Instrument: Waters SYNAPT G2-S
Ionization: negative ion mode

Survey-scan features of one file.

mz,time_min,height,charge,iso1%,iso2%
427.161,5.92,1.6e3,-,-,-
433.207,5.92,1.3e3,1,33,-
362.163,5.92,1.2e3,-,-,-
397.060,5.92,1.2e3,-,-,-
425.182,5.92,1.1e3,1,27,-
281.103,5.92,9.6e2,-,-,-
429.181,5.92,6.8e2,-,-,-
181.124,5.92,6.0e2,-,-,-
528.053,5.92,5.7e2,-,-,-
527.032,5.92,5.6e2,-,-,-
413.057,5.92,5.5e2,-,-,-
225.113,5.92,5.4e2,-,-,-
392.172,5.92,5.4e2,-,-,-
439.190,5.92,5.0e2,-,-,-
294.084,5.92,3.5e2,-,-,-
225.041,5.92,3.2e2,-,-,-
343.046,5.92,3.1e2,-,-,-
381.195,5.92,2.7e2,-,-,-
549.033,5.92,2.7e2,-,-,-
551.029,5.92,2.6e2,-,-,-
303.217,5.94,3.9e3,-,-,-
345.156,5.94,1.8e3,-,-,-
269.140,5.94,1.7e3,-,-,-
453.177,5.94,1.0e3,-,-,-
301.145,5.94,6.7e2,-,-,-
397.147,5.94,5.6e2,-,-,-
363.183,5.94,5.2e2,-,-,-
611.304,5.94,5.0e2,-,-,-
511.055,5.94,3.8e2,-,-,-
201.516,5.94,3.6e2,-,-,-
395.079,5.94,2.9e2,-,-,-
175.024,5.96,2.8e3,-,-,-
291.144,5.96,2.8e3,-,-,-
257.082,5.96,2.8e3,-,-,-
299.056,5.96,2.6e3,-,-,-
155.107,5.96,2.5e3,-,-,-
267.123,5.96,2.3e3,-,-,-
240.124,5.96,1.8e3,-,-,-
113.024,5.96,1.5e3,-,-,-
183.102,5.96,1.4e3,-,-,-
137.097,5.96,8.0e2,-,-,-
330.138,5.96,7.5e2,-,-,-
284.035,5.96,6.6e2,-,-,-
436.123,5.96,5.3e2,-,-,-
315.183,5.96,5.1e2,-,-,-
371.116,5.96,4.8e2,-,-,-
191.020,5.96,2.9e2,-,-,-
481.162,5.98,4.1e3,-,-,-
403.161,5.98,3.5e3,-,-,-
199.134,5.98,2.7e3,-,-,-
404.174,5.98,2.3e3,1,23,-
413.182,5.98,1.5e3,-,-,-
217.017,5.98,1.3e3,-,-,-
401.182,5.98,1.2e3,-,-,-
364.997,5.98,1.1e3,-,-,-
508.222,5.98,1.1e3,-,-,-
232.995,5.98,1.0e3,-,-,-
447.092,5.98,8.4e2,-,-,-
361.201,5.98,8.2e2,-,-,-
427.198,5.98,8.1e2,-,-,-
193.036,5.98,7.4e2,-,-,-
285.040,5.98,6.6e2,-,-,-
229.145,5.98,5.2e2,-,-,-
297.171,5.98,4.8e2,-,-,-
297.137,5.98,4.7e2,-,-,-
325.092,5.98,4.0e2,-,-,-
242.999,5.98,3.2e2,-,-,-
435.220,5.98,2.9e2,-,-,-
165.056,5.98,2.8e2,-,-,-
390.222,5.99,3.3e3,-,-,-
332.154,5.99,2.8e3,-,-,-
197.155,5.99,2.3e3,-,-,-
541.031,5.99,1.5e3,-,-,-
416.193,5.99,1.4e3,-,-,-
472.256,5.99,1.3e3,-,-,-
292.155,5.99,1.2e3,-,-,-
285.171,5.99,1.2e3,-,-,-
503.084,5.99,1.0e3,-,-,-
288.127,5.99,9.6e2,-,-,-
267.160,5.99,9.3e2,-,-,-
510.238,5.99,5.5e2,-,-,-
361.190,5.99,5.3e2,-,-,-
443.232,5.99,4.0e2,-,-,-
344.153,5.99,3.4e2,-,-,-
379.034,5.99,3.4e2,-,-,-
286.166,6.01,5.1e3,-,-,-
200.129,6.01,2.5e3,-,-,-
229.017,6.01,2.3e3,-,-,-
463.125,6.01,1.6e3,-,-,-
371.135,6.01,1.4e3,-,-,-
119.050,6.01,1.3e3,-,-,-
199.097,6.01,1.2e3,-,-,-
409.187,6.01,1.2e3,-,-,-
230.140,6.01,1.1e3,-,-,-
245.139,6.01,9.8e2,-,-,-
378.160,6.01,9.6e2,-,-,-
415.195,6.01,8.8e2,-,-,-
461.109,6.01,8.8e2,-,-,-
261.007,6.01,7.4e2,-,-,-
495.223,6.01,6.6e2,-,-,-
